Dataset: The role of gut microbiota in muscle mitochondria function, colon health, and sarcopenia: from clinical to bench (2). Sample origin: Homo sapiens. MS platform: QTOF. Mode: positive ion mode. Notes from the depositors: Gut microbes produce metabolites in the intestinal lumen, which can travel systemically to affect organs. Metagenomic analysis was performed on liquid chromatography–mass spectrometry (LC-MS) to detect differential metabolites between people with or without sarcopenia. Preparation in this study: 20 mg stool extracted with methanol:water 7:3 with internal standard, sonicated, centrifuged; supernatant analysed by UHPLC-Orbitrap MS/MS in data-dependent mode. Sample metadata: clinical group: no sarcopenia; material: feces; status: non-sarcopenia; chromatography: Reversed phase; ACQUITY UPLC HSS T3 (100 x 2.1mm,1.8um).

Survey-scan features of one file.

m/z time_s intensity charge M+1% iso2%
349.3 363 5.7e2 - - -
367.2 363 4.8e2 - - -
593.3 363 3.7e2 - - -
561.3 363 2.5e2 - - -
275.2 363 9.1e2 - - -
421.2 363 6.3e2 - - -
269.1 363 4.2e2 - - -
297.2 364 4.9e2 - - -
427.3 364 4.1e2 - - -
241.2 364 4.0e2 - - -
381.3 364 2.7e2 - - -
295.2 365 1.0e3 - - -
225.2 365 2.9e2 - - -
463.3 365 4.0e2 - - -
265.2 366 7.0e2 - - -
529.9 366 3.7e2 - - -
108.0 366 3.4e2 - - -
263.2 366 3.8e2 - - -
213.1 367 3.9e2 - - -
231.1 367 1.0e3 - - -
395.1 367 6.6e2 - - -
223.2 367 5.3e2 - - -
283.2 367 5.0e2 - - -
241.1 367 4.8e2 - - -
253.2 367 3.5e2 - - -
416.4 368 1.2e3 - - -
95.1 368 3.2e2 - - -
335.2 368 7.4e2 - - -
309.2 368 5.0e2 - - -
228.2 368 3.2e2 - - -
295.2 369 9.5e2 - - -
271.2 369 3.6e2 - - -
229.1 369 2.7e2 - - -
241.2 370 4.8e2 - - -
293.2 370 4.3e2 - - -
300.2 370 1.3e3 - - -
247.1 370 4.7e2 - - -
130.2 370 4.5e2 - - -
298.1 371 1.0e3 - - -
355.2 371 8.3e2 - - -
81.1 371 4.6e2 - - -
301.2 372 7.9e2 - - -
298.3 372 6.7e2 - - -
385.1 373 4.0e2 - - -
303.1 373 1.7e3 - - -
333.2 373 9.2e2 - - -
465.3 373 3.3e2 - - -
222.2 374 9.9e2 - - -
145.1 374 4.7e2 - - -
322.1 375 1.7e3 - - -
517.3 375 6.0e2 - - -
324.2 375 5.7e2 - - -
293.2 375 3.4e2 - - -
495.3 375 3.2e2 - - -
346.3 375 3.2e2 - - -
323.2 376 1.1e3 - - -
250.1 376 6.3e2 - - -
421.2 376 8.1e2 - - -
285.3 378 1.8e3 - - -
192.1 378 7.7e2 - - -
543.3 378 4.7e2 - - -
521.3 378 4.6e2 - - -
445.2 379 1.0e3 - - -
503.3 379 6.1e2 - - -
171.1 379 4.4e2 - - -
377.2 379 7.6e2 - - -
235.1 379 6.8e2 - - -
845.3 379 3.9e2 - - -
447.1 379 3.8e2 - - -
180.1 379 3.1e2 - - -
94.0 380 4.6e2 - - -
286.3 380 3.4e2 - - -
230.2 381 1.3e3 - - -
130.2 381 3.1e2 - - -
256.3 382 4.7e2 - - -
347.2 383 3.8e2 - - -
229.1 383 2.8e2 - - -
360.2 383 3.0e2 - - -
416.4 383 2.9e2 - - -
529.9 384 3.2e2 - - -
590.2 384 3.8e2 - - -
591.3 385 1.4e3 1 33 -
293.2 385 4.9e2 - - -
406.4 385 1.4e3 - - -
367.3 385 4.6e2 - - -
229.2 385 2.7e2 - - -
515.3 386 3.8e2 - - -
283.2 386 3.4e2 - - -
241.2 386 4.2e2 - - -
367.2 387 3.0e2 - - -
239.2 387 2.8e2 - - -
325.2 388 2.6e2 - - -
290.3 388 4.7e2 - - -
241.1 388 4.0e2 - - -
323.2 389 5.5e2 - - -
349.2 389 4.5e2 - - -
229.2 389 4.1e2 - - -
743.3 390 1.3e3 1 42 30
470.4 390 1.2e3 - - -
267.2 390 3.4e2 - - -
328.3 390 9.8e2 - - -
241.1 390 4.7e2 - - -
495.3 391 3.1e2 - - -
95.1 391 4.7e2 - - -
81.1 391 4.1e2 - - -
295.2 392 1.2e3 - - -
293.2 392 7.4e2 - - -
369.1 392 7.2e2 - - -
272.3 392 4.4e2 - - -
263.2 392 4.4e2 - - -
130.1 392 4.2e2 - - -
229.2 392 5.5e2 - - -
302.2 393 3.9e2 - - -
365.3 394 4.7e2 - - -
229.2 395 7.1e2 - - -
305.2 395 4.0e2 - - -
360.2 395 3.4e2 - - -
444.2 395 4.8e2 - - -
241.2 395 4.0e2 - - -
108.0 396 3.0e2 - - -
100.0 396 2.3e2 - - -
193.2 397 7.4e2 - - -
313.2 397 4.7e2 - - -
347.2 397 2.8e2 - - -
211.2 397 5.6e2 - - -
109.1 397 4.0e2 - - -
175.1 398 5.7e2 - - -
367.3 398 3.8e2 - - -
493.3 398 3.3e2 - - -
461.1 399 6.7e2 - - -
465.3 399 6.6e2 - - -
81.1 399 5.9e2 - - -
475.1 399 5.7e2 - - -
611.3 399 3.4e2 - - -
489.3 399 2.9e2 - - -
207.1 399 1.3e3 - - -
235.1 399 8.4e2 - - -
130.2 399 2.7e2 - - -
95.1 400 5.9e2 - - -
463.3 400 3.8e2 - - -
605.2 400 3.7e2 - - -
519.3 400 3.7e2 - - -
535.3 400 3.1e2 - - -
325.2 400 3.0e2 - - -
563.4 400 2.9e2 - - -
467.3 400 3.2e2 - - -
590.2 400 3.2e2 - - -
253.2 400 2.7e2 - - -
353.1 401 1.7e3 1 25 -
515.3 401 3.2e2 - - -
293.2 401 8.0e2 - - -
108.0 401 3.3e2 - - -
158.1 402 6.2e2 - - -
300.2 403 4.2e2 - - -
625.4 403 4.9e2 - - -
450.2 404 3.3e2 - - -
390.3 405 6.1e2 - - -
412.3 405 3.7e2 - - -
349.3 405 3.6e2 - - -
256.3 405 3.8e2 - - -
283.2 405 3.4e2 - - -
311.2 406 5.4e2 - - -
307.2 406 4.4e2 - - -
316.3 407 3.8e2 - - -
81.1 407 3.2e2 - - -
301.2 407 8.5e2 - - -
359.2 407 7.5e2 - - -
319.3 408 3.2e2 - - -
130.2 408 3.4e2 - - -
421.3 409 4.0e2 - - -
399.3 409 3.0e2 - - -
515.3 409 2.9e2 - - -
221.2 409 3.8e2 - - -
318.3 410 1.1e3 - - -
493.3 410 2.5e2 - - -
295.2 410 1.1e3 - - -
229.1 411 2.8e2 - - -
241.1 411 3.7e2 - - -
267.2 411 3.4e2 - - -
347.2 411 3.0e2 - - -
323.2 412 4.5e2 - - -
109.1 412 3.4e2 - - -
97.1 413 4.3e2 - - -
291.2 413 1.6e3 - - -
333.2 413 9.4e2 - - -
89.1 413 3.8e2 - - -
295.2 414 9.6e2 - - -
275.2 414 4.1e2 - - -
277.2 415 5.8e2 - - -
181.0 415 1.4e3 - - -
284.2 415 9.0e2 - - -
463.3 416 2.5e2 - - -
655.3 416 8.8e2 - - -
529.9 416 4.1e2 - - -
309.2 417 6.4e2 - - -
465.3 417 2.8e2 - - -
251.2 418 2.9e2 - - -
95.1 418 2.9e2 - - -
81.1 419 4.4e2 - - -
318.3 419 6.0e2 - - -
